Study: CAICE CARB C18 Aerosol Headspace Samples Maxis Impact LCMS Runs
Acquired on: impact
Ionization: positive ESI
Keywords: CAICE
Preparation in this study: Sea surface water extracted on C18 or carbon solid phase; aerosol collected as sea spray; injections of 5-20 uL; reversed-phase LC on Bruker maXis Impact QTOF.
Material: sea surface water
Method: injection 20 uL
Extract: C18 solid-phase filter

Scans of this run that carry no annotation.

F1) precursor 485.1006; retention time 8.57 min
peak_mz;RA
104.991;69
186.998;62
223.066;94
224.066;60
225.059;77
226.047;100
227.043;58
228.040;81
283.058;78
301.061;81

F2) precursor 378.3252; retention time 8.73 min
peak_mz;RA
48.046;96
129.985;70
134.994;89
184.899;100
189.051;77
229.027;81
237.047;72
260.880;74
335.200;84
355.959;74

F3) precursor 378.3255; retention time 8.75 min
peak_mz;RA
104.986;63
129.985;100
135.011;52
170.791;50
184.978;65
257.242;65
283.283;60
285.274;49
300.871;51
376.280;49

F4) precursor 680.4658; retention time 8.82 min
peak_mz;RA
269.000;30
353.265;24
495.265;100
496.269;28
551.331;77
552.329;27
607.391;49
608.399;23
663.456;31
664.462;26

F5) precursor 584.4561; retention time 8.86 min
peak_mz;RA
104.991;28
133.085;25
144.078;21
177.111;38
186.995;100
222.980;19
254.985;25
269.006;28
285.276;25
567.447;24

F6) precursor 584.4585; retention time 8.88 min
peak_mz;RA
166.089;47
184.897;55
186.995;100
198.221;32
252.963;32
255.808;35
257.040;47
267.090;32
268.997;66
351.001;31

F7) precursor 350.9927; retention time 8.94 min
peak_mz;RA
51.048;12
79.048;11
104.993;100
107.081;12
184.892;41
184.990;12
185.910;11
186.997;71
247.162;10
269.991;13

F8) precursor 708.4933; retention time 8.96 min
peak_mz;RA
228.987;19
439.204;20
495.266;90
496.269;39
551.328;96
552.335;42
607.390;100
608.398;52
663.451;70
664.463;37

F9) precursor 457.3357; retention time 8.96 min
peak_mz;RA
105.002;78
129.985;96
143.963;58
182.980;81
184.885;100
196.981;62
225.891;58
237.967;56
339.090;64
378.344;64

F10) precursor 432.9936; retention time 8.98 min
peak_mz;RA
104.991;100
163.094;9
184.940;10
186.995;82
187.094;10
188.161;9
224.886;13
266.915;9
268.998;28
289.102;12

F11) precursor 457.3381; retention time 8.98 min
peak_mz;RA
104.998;70
108.108;66
128.955;63
129.988;63
135.115;67
175.141;72
186.998;63
211.987;100
212.007;91
235.138;82

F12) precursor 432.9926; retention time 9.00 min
peak_mz;RA
49.051;12
104.992;64
184.821;16
184.891;25
185.896;13
186.882;12
186.996;100
263.005;14
269.001;30
379.031;12

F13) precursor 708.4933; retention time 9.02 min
peak_mz;RA
228.983;15
439.208;25
495.269;100
496.272;16
551.331;80
552.340;19
607.395;74
608.403;23
663.452;64
664.459;32

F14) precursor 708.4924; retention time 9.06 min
peak_mz;RA
228.988;23
439.210;16
495.269;94
496.272;21
551.332;100
552.334;35
607.391;59
608.393;44
663.457;77
664.465;34

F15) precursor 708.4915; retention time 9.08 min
peak_mz;RA
228.987;17
439.203;22
495.268;51
496.272;19
551.328;100
552.329;31
607.392;70
608.392;35
663.457;77
664.452;47

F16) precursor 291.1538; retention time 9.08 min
peak_mz;RA
106.061;77
125.062;78
129.987;78
133.077;75
149.061;78
175.931;75
247.108;73
248.113;100
274.131;73
283.092;67

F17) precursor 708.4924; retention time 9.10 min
peak_mz;RA
439.210;18
495.266;86
496.272;38
551.327;100
552.335;45
607.390;79
608.394;30
609.400;21
663.455;52
664.463;40

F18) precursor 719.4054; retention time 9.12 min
peak_mz;RA
81.884;37
228.984;91
244.954;35
268.990;100
271.968;36
309.143;64
344.902;44
386.798;44
392.983;78
530.538;41

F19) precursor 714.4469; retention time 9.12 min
peak_mz;RA
159.073;27
307.129;100
308.136;30
325.140;26
363.196;25
466.949;18
473.192;85
474.198;31
529.256;18
552.335;14

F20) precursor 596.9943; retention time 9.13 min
peak_mz;RA
184.888;30
186.997;72
269.000;100
281.304;14
282.282;14
293.988;17
310.316;18
311.308;13
327.333;14
348.898;21

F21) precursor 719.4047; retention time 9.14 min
peak_mz;RA
118.064;36
186.995;45
228.984;100
307.128;36
348.909;41
390.884;38
392.990;64
441.237;50
716.971;36
717.482;42

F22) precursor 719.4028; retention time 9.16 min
peak_mz;RA
128.955;34
133.086;27
215.225;26
228.986;100
293.994;36
328.035;26
338.966;33
364.194;35
473.016;33
717.424;42

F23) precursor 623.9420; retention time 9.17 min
peak_mz;RA
124.081;9
133.086;16
177.114;11
228.986;12
269.002;12
274.935;12
292.974;10
331.956;12
540.014;12
622.031;100

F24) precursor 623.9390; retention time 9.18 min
peak_mz;RA
133.084;15
186.998;22
228.983;35
293.992;23
331.948;17
392.986;20
477.981;19
540.010;20
541.012;15
622.033;100

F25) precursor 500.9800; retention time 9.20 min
peak_mz;RA
104.992;38
172.984;26
181.096;13
186.998;100
254.978;19
269.001;38
270.007;13
284.150;13
327.322;12
331.885;14

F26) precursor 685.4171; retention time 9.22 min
peak_mz;RA
293.993;44
340.391;41
345.136;44
430.907;41
439.217;55
440.209;42
494.754;41
523.262;42
553.323;100
609.384;49

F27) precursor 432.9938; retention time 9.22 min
peak_mz;RA
100.081;10
104.991;99
128.957;9
182.901;10
184.889;16
186.997;100
189.052;9
269.004;13
377.302;10
393.124;10

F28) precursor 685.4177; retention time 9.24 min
peak_mz;RA
129.990;67
175.130;55
186.996;75
495.280;85
497.282;100
552.319;98
606.374;56
620.474;57
665.462;75
683.463;100

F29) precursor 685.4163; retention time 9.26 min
peak_mz;RA
107.970;66
268.998;70
371.169;80
496.261;73
497.268;100
553.356;73
609.372;81
609.415;65
610.401;58
665.475;76

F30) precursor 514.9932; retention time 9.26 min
peak_mz;RA
104.992;29
155.111;11
184.887;17
186.996;100
211.995;11
266.895;19
269.001;64
270.005;18
458.092;11
511.345;11

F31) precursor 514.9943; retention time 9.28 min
peak_mz;RA
104.992;79
144.082;12
184.891;27
186.996;100
188.997;16
228.983;14
244.963;18
266.891;14
269.001;60
270.009;17

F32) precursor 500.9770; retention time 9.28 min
peak_mz;RA
66.071;12
104.990;43
119.086;12
184.889;20
186.996;100
188.002;14
255.984;12
268.996;34
278.231;12
291.067;11

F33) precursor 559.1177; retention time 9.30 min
peak_mz;RA
223.064;40
228.984;42
267.995;43
285.009;66
287.012;55
299.066;55
355.068;59
357.070;100
358.062;43
519.330;43

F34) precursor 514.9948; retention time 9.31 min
peak_mz;RA
104.992;32
133.091;20
155.108;16
175.043;11
177.111;17
184.888;29
186.996;100
187.994;24
221.140;11
268.998;40

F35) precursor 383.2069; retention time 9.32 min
peak_mz;RA
104.989;13
165.094;7
181.101;9
185.882;8
231.091;8
254.189;8
280.305;8
301.213;100
323.248;9
369.111;10

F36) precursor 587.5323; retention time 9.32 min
peak_mz;RA
133.075;75
185.119;74
187.001;66
199.169;71
262.982;100
283.299;70
344.981;93
430.903;69
491.415;88
585.521;69

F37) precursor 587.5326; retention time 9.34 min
peak_mz;RA
137.131;65
173.002;72
177.115;58
209.133;59
252.155;58
310.309;61
380.271;85
425.160;59
469.260;61
585.525;100

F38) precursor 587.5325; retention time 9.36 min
peak_mz;RA
172.982;71
180.973;69
184.886;100
185.880;65
199.169;71
227.202;67
545.330;81
547.929;62
548.827;65
585.447;68

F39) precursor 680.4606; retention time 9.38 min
peak_mz;RA
186.994;25
269.000;48
439.206;40
495.268;100
551.331;90
552.332;39
553.350;21
607.398;69
663.456;62
664.453;66

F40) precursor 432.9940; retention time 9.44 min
peak_mz;RA
96.894;11
104.993;64
106.994;11
184.890;45
184.991;10
186.898;10
186.996;100
266.894;11
269.008;18
431.283;11

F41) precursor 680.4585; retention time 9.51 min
peak_mz;RA
186.994;24
269.007;23
439.202;25
495.268;100
496.275;30
551.334;63
552.333;54
607.390;54
608.396;25
663.452;57

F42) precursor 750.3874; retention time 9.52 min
peak_mz;RA
227.211;14
269.007;22
371.164;12
422.226;14
709.383;100
710.384;42
711.391;56
712.392;24
713.400;20
747.436;13

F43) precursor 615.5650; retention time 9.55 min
peak_mz;RA
105.004;49
147.077;40
186.999;100
223.096;40
228.984;60
269.018;63
307.914;38
357.074;54
567.573;38
612.377;36

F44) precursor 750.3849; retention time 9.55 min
peak_mz;RA
163.109;9
186.994;8
212.986;8
247.062;9
685.442;12
709.379;100
710.384;53
711.371;45
712.382;20
713.387;17

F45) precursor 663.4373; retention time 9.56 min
peak_mz;RA
104.991;18
184.886;17
244.847;16
269.001;21
439.208;18
495.261;55
496.267;20
551.326;26
583.365;13
661.485;100

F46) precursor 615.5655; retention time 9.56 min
peak_mz;RA
120.903;64
147.076;60
168.047;65
186.998;80
255.233;61
269.021;61
310.308;61
327.203;100
569.624;64
613.564;95

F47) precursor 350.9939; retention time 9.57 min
peak_mz;RA
91.886;15
104.991;100
129.982;12
165.096;11
182.893;11
184.890;48
185.895;14
186.997;92
268.998;29
293.998;13

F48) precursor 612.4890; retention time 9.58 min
peak_mz;RA
186.995;42
223.088;29
268.006;26
269.007;28
282.283;38
285.012;28
299.306;33
309.332;30
310.311;100
566.574;37

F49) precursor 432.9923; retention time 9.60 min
peak_mz;RA
104.992;59
105.997;15
176.181;13
184.890;42
186.998;100
188.979;14
224.902;15
266.915;15
268.943;12
268.998;28

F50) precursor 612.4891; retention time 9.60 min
peak_mz;RA
221.085;34
281.301;31
282.280;100
299.312;37
310.309;94
311.317;26
327.338;47
355.072;40
356.071;53
565.571;56

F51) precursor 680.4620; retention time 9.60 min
peak_mz;RA
186.998;30
495.264;78
496.271;42
551.331;82
552.335;73
553.341;18
607.388;100
608.393;54
663.452;63
664.467;25

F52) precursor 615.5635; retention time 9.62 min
peak_mz;RA
151.046;55
155.106;54
184.890;100
191.031;51
266.901;85
286.279;52
308.872;56
313.318;54
385.294;54
559.519;55

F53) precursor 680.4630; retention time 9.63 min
peak_mz;RA
439.203;45
495.269;90
496.269;19
551.327;100
552.331;32
607.387;94
608.396;33
663.451;77
664.454;30
665.453;19

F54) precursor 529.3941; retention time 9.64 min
peak_mz;RA
184.882;100
228.982;78
247.900;57
360.219;60
369.418;62
458.390;58
482.315;78
508.951;74
516.502;56
524.924;57

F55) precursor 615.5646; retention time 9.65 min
peak_mz;RA
186.997;100
287.011;58
311.294;58
349.863;61
373.892;60
386.770;72
406.848;66
485.333;65
612.067;60
613.347;86

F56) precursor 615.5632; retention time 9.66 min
peak_mz;RA
162.949;80
214.979;80
228.982;86
268.993;85
270.995;80
344.878;74
346.789;100
348.905;97
451.320;81
589.341;81

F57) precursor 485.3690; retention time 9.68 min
peak_mz;RA
104.992;89
130.993;100
133.081;82
184.889;91
191.177;95
217.119;100
228.989;88
251.035;98
294.011;86
448.074;84

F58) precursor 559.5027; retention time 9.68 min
peak_mz;RA
99.026;46
104.970;44
129.986;47
184.984;49
186.895;45
194.984;46
225.879;46
228.981;100
364.360;47
510.347;47

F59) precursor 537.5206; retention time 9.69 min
peak_mz;RA
186.997;24
269.001;13
281.293;21
282.281;100
283.052;23
283.275;30
299.315;16
348.911;12
385.177;25
457.323;15

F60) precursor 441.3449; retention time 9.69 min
peak_mz;RA
129.985;54
172.976;84
184.893;100
228.207;62
245.212;59
255.176;65
385.188;56
392.419;64
397.934;53
399.244;51
